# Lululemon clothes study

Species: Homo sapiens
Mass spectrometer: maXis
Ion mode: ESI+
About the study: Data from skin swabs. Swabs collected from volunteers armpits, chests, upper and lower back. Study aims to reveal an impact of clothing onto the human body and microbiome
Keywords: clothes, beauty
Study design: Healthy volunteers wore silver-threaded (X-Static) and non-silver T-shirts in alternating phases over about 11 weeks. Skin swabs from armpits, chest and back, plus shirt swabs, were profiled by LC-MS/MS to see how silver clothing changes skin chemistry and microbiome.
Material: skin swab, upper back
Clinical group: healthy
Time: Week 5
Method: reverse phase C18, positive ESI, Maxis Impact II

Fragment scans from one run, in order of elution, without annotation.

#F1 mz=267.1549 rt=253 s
267.158 999
259.125 283
251.163 158
239.091 341
215.176 166
215.047 291
193.160 316
176.025 191
173.097 208
167.061 241

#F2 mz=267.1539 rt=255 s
267.156 999
249.037 339
231.146 330
230.931 190
213.872 239
209.938 264
187.137 281
161.052 182
155.029 256
111.046 297

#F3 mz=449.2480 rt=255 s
449.252 999
447.665 215
430.258 233
415.230 221
387.244 233
340.167 196
325.149 208
309.193 270
309.162 208
270.932 196

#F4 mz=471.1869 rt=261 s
471.191 999
453.175 292
393.284 213
327.102 202
318.138 197
301.110 330
282.992 202
279.156 218
245.066 234
227.061 361

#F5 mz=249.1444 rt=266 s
249.143 999
241.087 225
238.109 315
232.167 216
232.067 279
195.056 243
181.127 261
181.108 387
135.096 171

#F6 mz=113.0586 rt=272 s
113.058 999
112.985 128
112.905 75

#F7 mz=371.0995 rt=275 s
371.102 999
369.146 87
276.091 95
275.079 171
257.077 130
249.061 90
213.047 128
145.020 90
113.060 136
109.101 84

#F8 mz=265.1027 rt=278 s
265.104 999
249.125 144
247.124 115
231.134 247
227.058 184
206.138 92
168.062 172
133.099 201
107.084 132

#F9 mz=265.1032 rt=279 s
265.105 999
261.161 96
255.102 175
247.083 87
243.058 105
231.037 148
225.076 122
205.058 100
182.101 179
182.082 179

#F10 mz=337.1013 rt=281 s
337.101 999
335.220 541
335.181 193
318.067 199
301.102 180
257.065 205
247.083 156
192.084 162
167.005 180
165.923 193

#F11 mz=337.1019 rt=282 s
337.103 999
335.186 306
329.379 156
328.155 161
279.136 141
271.142 201
263.135 141
253.115 151
217.050 146
157.134 161

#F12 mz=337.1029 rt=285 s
337.106 999
335.218 268
335.171 158
317.126 158
311.868 142
298.144 221
254.190 137
249.119 152
211.056 179
158.056 168

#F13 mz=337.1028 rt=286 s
337.104 999
335.217 175
321.110 114
320.886 118
320.162 111
294.145 111
263.080 202
229.797 122
121.098 118
113.095 130

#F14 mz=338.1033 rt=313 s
336.234 793
321.238 793
307.159 911
284.116 911
250.117 735
243.099 764
212.068 793
211.065 999
177.124 764
125.022 940

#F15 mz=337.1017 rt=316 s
337.105 999
335.217 735
335.187 105
310.848 152
294.237 97
277.179 132
238.094 124
223.135 136
202.857 124
140.138 113

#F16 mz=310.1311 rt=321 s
310.131 999
270.936 806
263.077 456
258.919 491
227.065 666
204.928 526
193.123 771
177.090 438
137.092 508
125.019 544

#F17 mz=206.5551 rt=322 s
204.045 130
197.012 191
196.046 137
195.044 130
179.000 530
160.987 263
150.100 122
134.942 114
106.035 263
105.034 999

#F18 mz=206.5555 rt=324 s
204.062 104
198.025 72
197.012 183
186.043 84
180.001 116
178.999 130
161.989 84
160.989 120
106.037 270
105.033 999

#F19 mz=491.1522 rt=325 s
489.297 89
476.113 99
475.104 357
389.093 125
371.087 122
335.102 154
334.096 999
179.001 110
149.061 350
105.034 192

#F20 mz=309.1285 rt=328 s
309.131 999
307.187 58
293.210 52
277.073 56
273.080 76
229.179 48
211.129 43
196.152 41
171.096 41
139.072 50

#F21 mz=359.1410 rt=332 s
359.139 490
351.663 251
342.127 212
341.134 999
323.118 185
293.237 225
190.945 192
172.941 351
163.073 344
136.920 179

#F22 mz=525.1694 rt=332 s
525.170 999
383.214 118
365.190 121
363.146 102
354.890 149
285.187 110
199.144 106
152.114 106
120.015 121
117.112 137

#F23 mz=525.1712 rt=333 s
525.176 999
516.770 150
497.771 126
446.748 122
433.284 142
379.319 187
299.891 122
237.189 122
181.079 158
111.071 142

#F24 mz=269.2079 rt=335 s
269.206 999
257.106 197
252.924 142
251.902 236
251.192 205
234.928 236
207.154 134
181.125 220
137.099 299
135.115 197

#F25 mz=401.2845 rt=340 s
401.284 999
399.154 88
398.187 102
342.355 85
319.873 99
289.094 99
261.068 102
225.013 119
213.930 105
187.123 85

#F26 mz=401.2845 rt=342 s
401.288 999
399.071 87
342.154 81
341.126 154
305.154 79
293.139 95
283.163 90
278.847 104
217.141 121
149.985 79

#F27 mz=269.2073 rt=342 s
269.209 999
258.267 126
253.140 134
251.239 126
251.201 417
241.085 118
216.188 228
193.071 275
167.111 181
139.056 212

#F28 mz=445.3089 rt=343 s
445.312 999
401.159 220
376.841 204
333.025 212
312.153 204
311.105 235
256.095 220
218.204 235
184.074 212
151.085 235

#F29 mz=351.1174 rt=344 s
351.116 999
349.233 299
335.282 546
327.174 282
291.256 265
283.086 265
237.097 282
222.081 307
165.088 248
93.087 256

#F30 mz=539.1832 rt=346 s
537.293 774
507.491 774
378.222 824
349.189 849
341.399 999
270.208 899
242.938 824
205.093 924
125.093 799
101.057 724

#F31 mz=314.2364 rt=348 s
314.239 999
259.202 424
256.057 438
239.107 356
200.998 328
149.061 835
123.116 411
119.086 356
107.087 370
92.062 411

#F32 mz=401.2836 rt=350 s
399.371 372
399.166 211
378.311 211
341.104 150
321.132 167
298.296 161
297.298 289
297.155 144
296.293 999
117.995 139

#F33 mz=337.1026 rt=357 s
337.103 999
335.248 187
335.210 226
320.882 273
319.357 281
315.058 172
288.993 180
261.045 180
175.110 164
85.070 219

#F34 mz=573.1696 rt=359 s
573.174 999
446.251 50
403.227 53
396.993 50
390.201 50
365.187 68
245.068 52
235.047 53
190.165 52
174.134 53

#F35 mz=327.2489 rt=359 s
327.247 999
315.391 235
294.893 287
285.157 226
273.073 200
247.049 243
239.930 226
201.125 295
168.059 191
137.097 339

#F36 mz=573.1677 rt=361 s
573.176 999
522.013 91
439.242 81
419.424 91
381.090 93
353.186 76
314.141 91
261.233 79
205.119 76
125.060 84

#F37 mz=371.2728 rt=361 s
371.276 999
353.003 187
335.115 230
310.892 259
305.088 244
270.101 251
240.915 201
235.054 187
189.113 216
97.103 216

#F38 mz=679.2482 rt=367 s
661.051 100
465.422 112
399.246 103
373.115 103
367.149 103
366.141 355
365.203 115
365.136 999
337.101 314
243.097 109

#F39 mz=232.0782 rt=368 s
215.023 319
213.916 227
209.065 285
197.007 638
181.017 269
179.838 235
179.003 218
163.077 302
107.072 294
105.033 999

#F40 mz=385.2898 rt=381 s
385.288 999
369.160 323
365.316 213
365.236 191
351.156 242
308.913 206
305.865 176
203.061 213
154.902 213
75.896 169

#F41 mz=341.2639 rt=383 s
341.266 999
339.152 145
322.279 177
253.159 137
228.131 177
208.104 242
201.162 234
163.076 274

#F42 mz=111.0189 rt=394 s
106.016 516
100.027 564
98.956 290
98.008 596
97.011 580
93.944 419
88.022 999
87.003 790
79.017 580

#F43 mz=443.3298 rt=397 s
443.335 999
369.125 181
324.144 171
321.818 181
279.885 130
252.950 176
248.934 130
144.079 261
141.163 125
133.081 130

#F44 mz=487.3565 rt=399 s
487.360 999
471.149 90
469.050 90
465.293 110
450.092 153
443.844 125
371.156 133
353.260 149
235.102 110
106.063 121

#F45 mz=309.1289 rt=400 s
309.131 999
292.882 78
273.880 78
249.257 87
240.170 136
220.035 116
203.183 131
193.982 121
176.060 97
107.138 29

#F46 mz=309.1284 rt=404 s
309.130 999
290.122 50
287.887 88
287.090 52
283.200 50
259.914 55
220.878 83
175.139 67
139.112 67
80.948 59

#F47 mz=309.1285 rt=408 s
309.128 999
304.828 171
291.164 160
263.080 118
257.039 171
197.157 171
191.174 165
190.003 177
147.113 118
135.113 136

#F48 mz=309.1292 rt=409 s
309.131 999
305.673 55
293.216 92
286.065 40
259.076 38
249.150 72
201.837 92
179.176 58

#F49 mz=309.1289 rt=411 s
309.131 999
307.221 72
307.117 60
290.892 113
263.086 64
261.181 109
242.125 89
223.115 77
170.869 97
165.085 113

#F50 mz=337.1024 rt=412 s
337.107 999
335.219 269
316.151 227
313.156 210
309.165 235
263.852 277
221.852 252
218.043 277
217.126 311
134.988 210

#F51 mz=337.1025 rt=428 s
337.105 999
335.213 85
319.276 144
195.099 140

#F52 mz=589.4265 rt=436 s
589.425 999
569.329 150
546.037 137
454.699 144
386.762 137
267.159 196
248.861 163
184.885 170
173.134 137
115.071 242

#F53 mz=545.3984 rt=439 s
545.401 999
493.788 130
424.992 158
365.126 153
321.243 144
303.196 108
231.149 112
225.109 85
207.154 108
191.185 112

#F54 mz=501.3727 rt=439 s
501.377 999
477.094 62
475.121 51
474.223 54
473.767 79
444.700 73
333.191 62
331.307 54
233.079 49
90.972 57

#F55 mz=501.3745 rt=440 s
501.376 999
440.831 112
439.402 83
360.989 94
360.785 105
320.857 83
247.026 90
233.115 94
194.931 112
184.869 87

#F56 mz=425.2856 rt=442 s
425.286 999
423.674 106
423.330 82
411.381 94
407.336 114
365.092 82
360.842 90
321.046 77
302.825 77
139.069 77

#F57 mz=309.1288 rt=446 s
309.131 999
307.340 55
306.918 83
298.860 139
292.825 161
273.851 100
265.833 100
227.107 105
166.858 111
137.095 83

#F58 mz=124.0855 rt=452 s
124.087 999
80.050 231

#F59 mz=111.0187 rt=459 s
100.013 359
98.960 717
97.009 871
88.016 999

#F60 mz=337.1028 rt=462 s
337.104 999
335.222 135
322.310 38
293.110 72
275.233 125
248.880 53

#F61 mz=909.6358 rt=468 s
909.646 999
671.512 97
652.594 164
585.288 85
546.634 127
490.811 85
487.661 115
304.825 121
176.134 127
173.152 182

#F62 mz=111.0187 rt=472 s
101.960 488
101.009 929
100.013 790
88.003 999

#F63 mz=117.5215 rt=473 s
115.962 818
98.964 999

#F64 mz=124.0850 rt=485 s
124.089 999
108.285 37

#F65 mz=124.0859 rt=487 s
124.088 999
124.035 252
123.081 243

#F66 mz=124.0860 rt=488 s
124.086 999
124.037 172
123.962 197
123.095 262

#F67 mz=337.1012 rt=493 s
337.106 999
319.208 89
258.244 30
223.035 113
218.872 93

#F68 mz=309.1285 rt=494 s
309.131 999
293.179 130
280.842 115
173.947 135
120.899 95

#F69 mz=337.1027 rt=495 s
337.106 999
335.233 76
312.772 100
293.186 115
264.872 72
222.912 120
208.112 139
190.907 172
162.907 81
113.006 96

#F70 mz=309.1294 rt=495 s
309.129 999
307.225 238
307.169 147
307.144 202
242.890 211
158.008 202

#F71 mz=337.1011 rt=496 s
337.106 999
335.062 119
322.271 119
295.204 100
128.957 212
95.084 150

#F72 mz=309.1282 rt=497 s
309.130 999
307.149 160
263.003 108
242.857 137
226.957 194
163.109 40

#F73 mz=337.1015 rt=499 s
337.105 999
319.193 143
308.871 74
239.134 143
122.073 105

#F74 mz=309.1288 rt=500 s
309.131 999
307.151 102
297.244 118
249.883 138
188.958 102
165.144 102
106.954 138

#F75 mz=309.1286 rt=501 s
309.132 999
291.831 116
253.140 98
250.085 103
237.134 143
172.964 103

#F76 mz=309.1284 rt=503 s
309.132 999
304.016 39
291.256 95
197.076 65
182.898 108
171.010 117
140.905 78
139.002 104
90.978 117

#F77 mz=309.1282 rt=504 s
309.131 999
305.149 84
249.922 114
186.876 129
80.950 109

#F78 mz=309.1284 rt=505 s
309.129 999
307.148 57
291.256 105

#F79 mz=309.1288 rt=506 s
309.128 999
300.294 128
292.269 290
285.025 290
270.289 145
253.155 256
225.094 205
209.148 188
162.902 171
138.905 154

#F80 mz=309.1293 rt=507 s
309.132 999
277.886 70
211.172 92
184.885 131
83.020 92

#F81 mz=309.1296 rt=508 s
309.131 999
291.011 148
259.844 190
249.185 98
223.100 155
173.155 77
140.997 211

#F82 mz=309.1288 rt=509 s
309.131 999
263.057 107
242.847 81
185.883 90
151.075 125

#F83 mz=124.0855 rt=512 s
124.436 83
124.087 999
124.023 259
123.968 148

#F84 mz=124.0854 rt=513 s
124.087 999
81.058 137

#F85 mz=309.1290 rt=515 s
309.132 999
307.145 73
290.882 156
243.121 115
162.908 174

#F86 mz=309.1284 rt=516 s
309.131 999
307.159 55
242.838 79
162.905 67

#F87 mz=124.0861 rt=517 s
124.170 56
124.087 999
124.039 214
123.088 249

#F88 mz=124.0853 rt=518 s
124.125 38
124.086 999
124.039 117
123.090 193

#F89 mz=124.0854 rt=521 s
124.086 999
123.662 111
123.090 365

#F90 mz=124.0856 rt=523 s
124.086 999
124.037 131
123.092 50
123.059 81

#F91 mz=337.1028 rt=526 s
337.104 999
335.190 53
326.151 68
319.279 42
287.789 49
282.275 129
276.278 53
267.862 91

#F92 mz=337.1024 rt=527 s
337.104 999
321.189 168
319.282 107
303.321 180
297.086 191
219.852 95
172.168 168
90.974 191
85.102 112

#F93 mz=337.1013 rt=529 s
337.105 999
335.249 85
297.121 118
294.210 114
270.988 128
210.080 170
187.151 133

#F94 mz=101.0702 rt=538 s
101.073 999

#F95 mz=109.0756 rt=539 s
109.074 999
98.010 482
92.891 107

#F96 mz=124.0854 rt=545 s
124.086 999
88.042 114

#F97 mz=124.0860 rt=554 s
124.363 41
124.087 999
124.069 132
123.082 84

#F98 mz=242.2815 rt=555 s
224.916 303
223.136 636
216.115 999
199.134 394
184.910 787
184.889 605
116.914 182

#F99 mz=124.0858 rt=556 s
124.087 999
83.100 73

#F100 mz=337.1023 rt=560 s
337.102 999
334.082 36
332.875 88
321.167 58
279.231 84
262.979 68
259.163 88
227.265 52
107.968 88
82.942 58
